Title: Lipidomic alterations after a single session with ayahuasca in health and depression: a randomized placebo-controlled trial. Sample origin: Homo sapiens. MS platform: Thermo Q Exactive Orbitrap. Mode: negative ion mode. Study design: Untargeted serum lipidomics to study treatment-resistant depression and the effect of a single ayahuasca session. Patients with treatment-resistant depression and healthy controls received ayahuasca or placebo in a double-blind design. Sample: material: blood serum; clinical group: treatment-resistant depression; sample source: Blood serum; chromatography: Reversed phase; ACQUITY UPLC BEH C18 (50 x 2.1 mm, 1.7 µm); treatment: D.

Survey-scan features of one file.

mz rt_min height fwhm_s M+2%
354.9256 10.45 2.5e5 5 -
480.3257 10.46 4.1e5 31 -
676.2926 10.46 4.1e5 30 -
156.9441 10.46 4.0e5 46 -
442.9799 10.46 3.9e5 24 -
350.9479 10.46 2.9e5 4 -
375.2023 10.46 1.9e5 5 -
315.9274 10.47 4.3e5 40 -
659.3707 10.47 4.2e5 13 -
744.2963 10.47 3.0e5 12 -
950.6102 10.47 2.8e5 14 -
346.8786 10.47 2.6e5 9 -
330.9471 10.47 2.6e5 30 -
621.0018 10.47 2.5e5 15 -
224.9930 10.47 1.8e5 4 -
445.2581 10.49 3.6e5 23 -
338.9137 10.49 2.8e5 24 -
562.2888 10.49 2.4e5 19 -
926.6321 10.49 2.1e5 9 -
711.3422 10.50 3.6e5 7 -
563.2810 10.50 3.3e5 15 -
314.9157 10.50 3.3e5 43 -
378.9851 10.50 2.5e5 23 -
325.3114 10.50 2.4e5 9 -
283.1915 10.50 1.9e5 6 -
632.8433 10.50 1.8e5 6 -
412.9504 10.51 4.2e5 44 -
472.9169 10.51 3.5e5 45 -
689.5579 10.51 3.4e5 27 -
353.9295 10.51 3.3e5 14 -
401.9997 10.51 2.6e5 18 -
183.1026 10.51 2.2e5 6 -
537.6801 10.51 1.9e5 10 -
635.3249 10.52 4.4e5 5 -
284.0304 10.52 3.6e5 54 -
312.8991 10.52 3.3e5 28 -
257.1034 10.52 2.5e5 12 -
537.0176 10.52 2.4e5 4 -
172.9539 10.52 2.1e5 8 -
389.2185 10.52 2.0e5 8 -
661.3473 10.53 4.0e5 16 -
315.1451 10.53 3.6e5 12 -
510.9185 10.53 3.5e5 31 -
726.2847 10.53 3.4e5 6 -
416.9417 10.53 3.3e5 28 -
512.8556 10.53 3.0e5 24 -
483.0016 10.53 2.8e5 11 -
675.3468 10.53 2.6e5 9 -
141.0242 10.53 2.1e5 6 -
603.2516 10.55 4.7e5 18 -
494.8993 10.55 4.5e5 28 -
203.9908 10.55 3.4e5 43 -
314.9805 10.55 2.9e5 49 -
151.0400 10.55 2.1e5 5 -
224.0233 10.55 2.1e5 8 -
717.3374 10.55 2.0e5 6 -
465.5760 10.55 2.0e5 18 -
621.2078 10.56 3.9e5 25 -
256.9461 10.56 3.7e5 46 -
686.5688 10.56 3.4e5 23 -
597.2176 10.56 3.1e5 16 -
634.3281 10.56 3.0e5 18 -
592.9214 10.56 2.7e5 20 -
561.3257 10.56 2.4e5 9 -
259.1188 10.56 1.9e5 3 -
276.9430 10.57 4.6e5 33 -
561.4521 10.57 3.3e5 6 -
663.6295 10.57 3.2e5 13 -
707.6558 10.57 2.9e5 5 -
216.0044 10.57 2.8e5 43 -
534.8207 10.57 2.4e5 8 -
478.9339 10.58 4.2e5 40 -
674.3492 10.58 3.9e5 19 -
373.0105 10.58 3.0e5 11 -
275.0265 10.58 2.4e5 31 -
203.9828 10.58 2.4e5 7 -
141.0617 10.58 2.3e5 54 -
629.3002 10.58 2.1e5 8 -
371.8684 10.58 2.1e5 6 -
141.0215 10.59 4.2e5 68 -
350.8502 10.59 3.6e5 42 -
874.3036 10.59 3.4e5 5 -
254.9065 10.59 3.2e5 4 -
314.8736 10.59 3.1e5 27 -
304.9643 10.59 3.0e5 28 -
639.2648 10.59 2.8e5 30 -
901.5969 10.59 2.4e5 7 -
417.3227 10.59 2.2e5 11 -
300.9124 10.59 1.9e5 4 -
643.5548 10.60 3.8e5 93 -
621.4741 10.60 3.8e5 7 -
572.8766 10.60 3.5e5 45 -
360.0170 10.60 2.8e5 39 -
150.0019 10.60 2.3e5 8 -
750.3042 10.62 4.0e5 25 -
711.3045 10.62 3.8e5 32 -
839.3259 10.62 3.7e5 20 -
484.3127 10.62 3.6e5 25 -
693.3388 10.62 3.5e5 19 -
276.9590 10.62 2.7e5 16 -
216.9182 10.62 2.5e5 81 -
172.1425 10.62 2.4e5 13 -
328.9590 10.63 3.6e5 44 -
202.0296 10.63 3.0e5 8 -
649.5055 10.63 2.3e5 5 -
547.2611 10.63 2.3e5 9 -
224.9928 10.63 2.2e5 6 -
429.2124 10.63 2.0e5 5 -
375.2937 10.64 4.0e5 32 -
336.9519 10.64 3.9e5 38 -
556.8569 10.64 3.6e5 17 -
316.9245 10.64 2.6e5 12 -
301.1658 10.64 2.5e5 5 -
209.9342 10.64 2.5e5 5 -
187.0976 10.64 2.3e5 4 -
440.9494 10.65 2.8e5 21 -
365.0318 10.66 3.5e5 49 -
703.6604 10.66 3.5e5 9 -
437.0257 10.66 2.7e5 5 -
751.3071 10.66 2.5e5 6 -
376.8913 10.66 2.4e5 12 -
239.0959 10.66 2.1e5 6 -
275.9714 10.66 2.0e5 5 -
291.0077 10.68 4.5e5 24 -
209.0044 10.68 4.2e5 39 -
608.4537 10.68 3.4e5 3 -
405.2672 10.68 2.9e5 15 -
709.3443 10.68 2.2e5 8 -
674.9247 10.68 2.1e5 5 -
475.2543 10.68 2.1e5 10 -
448.9969 10.69 4.5e5 43 -
667.3167 10.69 4.5e5 17 -
713.3019 10.69 3.1e5 12 -
478.9852 10.69 3.0e5 27 -
612.3666 10.69 2.8e5 6 -
447.3334 10.69 2.8e5 6 -
332.8841 10.69 2.7e5 6 -
657.3170 10.69 2.1e5 10 -
724.2875 10.70 4.1e5 21 -
245.1030 10.70 2.8e5 16 -
725.2846 10.71 3.7e5 10 -
300.0809 10.71 3.3e5 50 -
625.5047 10.71 2.9e5 4 -
491.2460 10.71 2.8e5 7 -
192.1394 10.71 2.2e5 19 -
141.0243 10.71 2.0e5 7 -
306.0266 10.72 3.3e5 51 -
156.9985 10.72 2.9e5 4 -
217.0884 10.72 2.4e5 54 -
354.9256 10.72 1.9e5 4 -
875.3015 10.73 3.6e5 21 -
302.9991 10.73 3.5e5 107 -
464.0158 10.73 3.3e5 69 -
285.2073 10.73 2.7e5 17 -
627.4764 10.73 2.5e5 3 -
140.9724 10.73 2.4e5 47 -
198.9755 10.73 2.4e5 9 -
353.9295 10.73 2.4e5 11 -
487.2906 10.73 2.3e5 14 -
343.1763 10.73 2.3e5 9 -
531.2840 10.75 3.3e5 41 -
496.8906 10.75 3.3e5 40 -
438.9671 10.75 3.2e5 11 -
670.2978 10.75 2.9e5 6 -
290.8836 10.75 2.9e5 47 -
338.2398 10.75 2.2e5 5 -
874.3047 10.76 4.0e5 11 -
549.5254 10.76 3.9e5 23 -
749.7028 10.76 3.2e5 11 -
438.9790 10.76 2.4e5 8 -
653.4921 10.77 3.0e5 3 -
418.9676 10.78 4.2e5 54 -
551.3629 10.78 4.1e5 31 -
873.3031 10.78 4.1e5 17 -
396.8765 10.78 3.6e5 41 -
492.9623 10.78 3.4e5 38 -
301.0108 10.78 3.3e5 59 -
621.0018 10.78 2.9e5 4 -
372.8863 10.78 2.8e5 48 -
178.1237 10.78 2.6e5 13 -
592.5757 10.78 2.1e5 5 -
141.0117 10.79 3.9e5 6 -
285.0263 10.79 3.7e5 56 -
334.9930 10.79 3.1e5 46 -
328.8848 10.79 2.9e5 46 -
323.2206 10.79 2.9e5 9 -
226.1451 10.79 2.4e5 12 -
416.9758 10.81 4.6e5 33 -
510.9187 10.81 2.8e5 5 -
456.9346 10.81 2.7e5 6 -
227.1653 10.81 2.6e5 11 -
213.0258 10.81 2.0e5 5 -
135.0452 10.81 1.7e5 11 -
820.5982 10.82 3.0e5 16 -
359.2079 10.82 2.9e5 6 -
301.0777 10.82 2.5e5 18 -
389.2183 10.82 2.4e5 4 -
151.0399 10.82 1.9e5 9 -
224.0233 10.83 3.6e5 21 -
253.2174 10.83 3.1e5 12 -
252.9787 10.83 2.8e5 27 -
287.0448 10.83 2.7e5 16 -
280.9790 10.83 2.5e5 7 -
900.5955 10.84 4.2e5 36 -
745.7081 10.84 3.2e5 7 -
459.3276 10.84 3.1e5 68 -
803.7487 10.84 2.5e5 5 -
150.0019 10.84 1.9e5 4 -
689.5575 10.85 2.7e5 11 -
125.0431 10.85 2.4e5 19 -
605.4628 10.86 3.4e5 10 -
759.4035 10.86 3.1e5 16 -
656.5111 10.86 2.5e5 4 -
215.1290 10.86 2.3e5 8 -
377.9669 10.86 2.1e5 6 -
173.0818 10.86 2.0e5 7 -
355.0108 10.88 3.4e5 66 -
621.0017 10.88 2.7e5 16 -
655.5084 10.89 3.3e5 4 -
297.0081 10.89 3.2e5 76 -
456.9350 10.89 2.8e5 14 -
289.1294 10.89 2.6e5 5 -
383.2806 10.89 2.0e5 9 -
333.1922 10.89 1.8e5 7 -
141.0242 10.89 1.7e5 4 -
351.2519 10.90 2.4e5 19 -
598.9387 10.90 2.2e5 7 -
350.9477 10.91 3.2e5 37 -
483.0017 10.91 2.6e5 8 -
279.9182 10.93 3.8e5 6 -
202.9970 10.93 2.7e5 21 -
465.2799 10.93 2.6e5 7 -
507.4783 10.94 3.1e5 64 -
204.0000 10.94 2.7e5 9 -
287.0448 10.94 2.5e5 6 -
203.9827 10.94 2.2e5 10 -
178.1239 10.94 2.2e5 7 -
403.2339 10.95 2.8e5 13 -
198.9756 10.95 2.2e5 5 -
213.0155 10.95 2.2e5 9 -
312.9732 10.95 2.1e5 9 -
549.3651 10.97 2.7e5 17 -
760.4054 10.98 2.5e5 7 -
200.1739 10.98 2.0e5 9 -
925.8105 11.00 3.4e5 6 -
682.5923 11.00 3.4e5 4 -
285.2711 11.00 2.7e5 7 -
141.0617 11.00 2.1e5 13 -
287.1502 11.00 1.9e5 4 -
197.0439 11.00 1.8e5 6 -
469.0293 11.01 4.2e5 58 -
224.0233 11.01 3.0e5 6 -
243.1602 11.01 2.6e5 14 -
285.1345 11.01 2.4e5 8 -
689.6815 11.01 2.3e5 9 -
225.1133 11.01 2.2e5 6 -
432.9508 11.01 2.1e5 6 -
680.6207 11.02 3.2e5 5 -
461.2396 11.02 2.9e5 15 -
144.1111 11.02 2.6e5 7 -
521.5302 11.02 2.0e5 6 -
789.7702 11.03 2.6e5 8 -
603.2515 11.03 2.6e5 16 -
216.9889 11.03 2.3e5 11 -
453.3953 11.03 2.0e5 6 -
217.0139 11.04 4.3e5 8 -
257.0520 11.04 3.0e5 53 -
183.1027 11.06 2.6e5 15 -
315.1812 11.06 2.6e5 8 -
853.5349 11.06 2.5e5 12 -
889.5125 11.06 2.2e5 11 -
217.0881 11.06 2.0e5 13 -
394.1743 11.06 1.9e5 10 -
859.5671 11.08 4.1e5 15 -
937.5957 11.08 3.6e5 10 -
168.9142 11.08 2.2e5 13 -
127.0400 11.09 2.2e5 9 -
1042.5294 11.10 4.5e5 16 -
708.6514 11.10 3.9e5 3 -
561.3270 11.10 2.4e5 15 -
523.2561 11.10 2.2e5 6 -
341.2700 11.10 2.0e5 8 -
116.9286 11.10 2.0e5 8 -
503.2865 11.10 2.0e5 6 -
1006.5827 11.12 4.6e5 9 -
202.0295 11.12 3.2e5 5 -
951.5639 11.12 3.0e5 11 -
837.5592 11.12 2.9e5 8 -
341.2335 11.12 2.8e5 6 -
776.5750 11.12 2.6e5 3 -
257.2125 11.12 2.5e5 4 -
517.3016 11.12 2.5e5 4 -
287.0446 11.12 2.4e5 5 -
840.5767 11.13 3.4e5 19 -
919.5687 11.13 3.0e5 10 -
385.1875 11.13 2.6e5 6 -
1003.5530 11.14 4.4e5 15 95
101.0607 11.14 2.7e5 5 -
1066.5496 11.14 2.7e5 4 -
879.5302 11.14 2.2e5 4 -
283.1553 11.14 1.9e5 8 -
280.9789 11.15 2.9e5 9 -
303.1815 11.15 2.4e5 19 -
457.2453 11.15 2.4e5 4 -
150.0017 11.15 2.3e5 16 -
839.5745 11.16 4.3e5 17 -
473.2799 11.16 3.7e5 16 -
920.5711 11.16 2.2e5 5 -
419.2283 11.16 2.0e5 5 -
881.6212 11.17 4.3e5 18 -
925.5773 11.17 3.4e5 19 -
475.2552 11.17 3.2e5 11 -
303.1450 11.17 2.6e5 10 -
287.1867 11.17 2.6e5 13 -
875.5713 11.19 3.9e5 17 -
931.6082 11.19 3.4e5 12 -
479.4834 11.20 4.2e5 16 -
457.9990 11.20 3.6e5 64 -
982.5632 11.21 3.3e5 3 -
1003.6067 11.21 3.2e5 11 -
198.9755 11.21 2.7e5 19 -
327.1451 11.21 2.6e5 10 -
926.5790 11.21 2.5e5 14 -
858.6174 11.22 4.6e5 19 -
309.1735 11.22 2.7e5 8 -
702.5964 11.22 2.6e5 8 -
209.9689 11.22 2.4e5 6 -
343.2121 11.22 1.8e5 9 -
1113.5702 11.23 2.8e5 11 -
897.6389 11.23 2.7e5 6 -
202.9967 11.23 2.3e5 12 -
882.6230 11.23 2.1e5 6 -
1076.5930 11.25 3.2e5 6 -
842.5923 11.25 3.1e5 19 -
285.1345 11.25 2.4e5 10 -
465.2734 11.25 2.1e5 4 -
871.5922 11.26 3.4e5 9 -
419.2400 11.26 2.3e5 11 -
101.0608 11.26 2.3e5 6 -
555.3025 11.26 2.1e5 6 -
217.0880 11.26 1.9e5 25 -
800.5558 11.27 2.5e5 10 -
517.3012 11.28 2.6e5 19 -
280.9788 11.28 2.4e5 6 -
443.2284 11.28 2.1e5 7 -
224.9931 11.28 2.0e5 6 -
831.5868 11.29 4.7e5 13 -
961.5522 11.29 4.4e5 16 -
962.5550 11.29 4.3e5 14 54
747.5820 11.29 3.9e5 19 -
843.8532 11.29 3.8e5 8 -
313.1294 11.29 3.2e5 9 -
873.5872 11.29 3.2e5 10 -
859.6169 11.29 3.0e5 12 -
1111.5689 11.29 2.9e5 5 -
369.1274 11.29 2.6e5 6 -
591.3186 11.29 2.5e5 6 -
216.9889 11.29 2.3e5 14 -
523.2565 11.29 2.2e5 4 -
102.8509 11.29 1.9e5 6 -
394.9769 11.31 3.8e5 16 -
383.1437 11.31 3.0e5 4 -
477.3254 11.31 2.8e5 6 -
489.1908 11.31 2.7e5 12 -
416.9757 11.31 2.2e5 14 -
140.9723 11.31 1.8e5 12 -
203.9827 11.32 1.8e5 7 -
764.5999 11.33 2.2e5 15 -
396.9827 11.33 1.9e5 5 -
238.9895 11.33 1.8e5 4 -
125.0431 11.34 2.8e5 81 -
377.9669 11.34 2.3e5 15 -
401.2544 11.34 2.1e5 24 -
849.6313 11.35 4.1e5 19 -
850.6325 11.35 3.9e5 9 -
844.8575 11.35 2.8e5 7 -
209.0672 11.35 2.8e5 9 -
977.9216 11.35 2.6e5 13 -
495.4421 11.35 2.1e5 14 -
178.9782 11.37 1.7e5 7 -
447.2713 11.38 2.9e5 43 -
341.1603 11.38 2.2e5 9 -
369.1918 11.38 2.0e5 11 -
281.1740 11.38 1.8e5 10 -
521.5301 11.39 3.5e5 15 -
137.0608 11.39 2.5e5 21 -
661.5485 11.39 2.1e5 8 -
520.9702 11.39 1.7e5 5 -
379.1975 11.40 2.7e5 26 -
886.9039 11.40 2.2e5 7 -
670.5738 11.40 2.1e5 13 -
470.2799 11.41 3.2e5 30 -
358.9461 11.41 2.3e5 10 -
309.1110 11.41 2.3e5 14 -
453.3953 11.41 2.2e5 17 -
100.9336 11.41 2.2e5 9 -
409.3322 11.41 1.8e5 11 -
144.1111 11.43 2.7e5 20 -
700.6173 11.43 2.6e5 14 -
509.3549 11.43 2.5e5 19 -
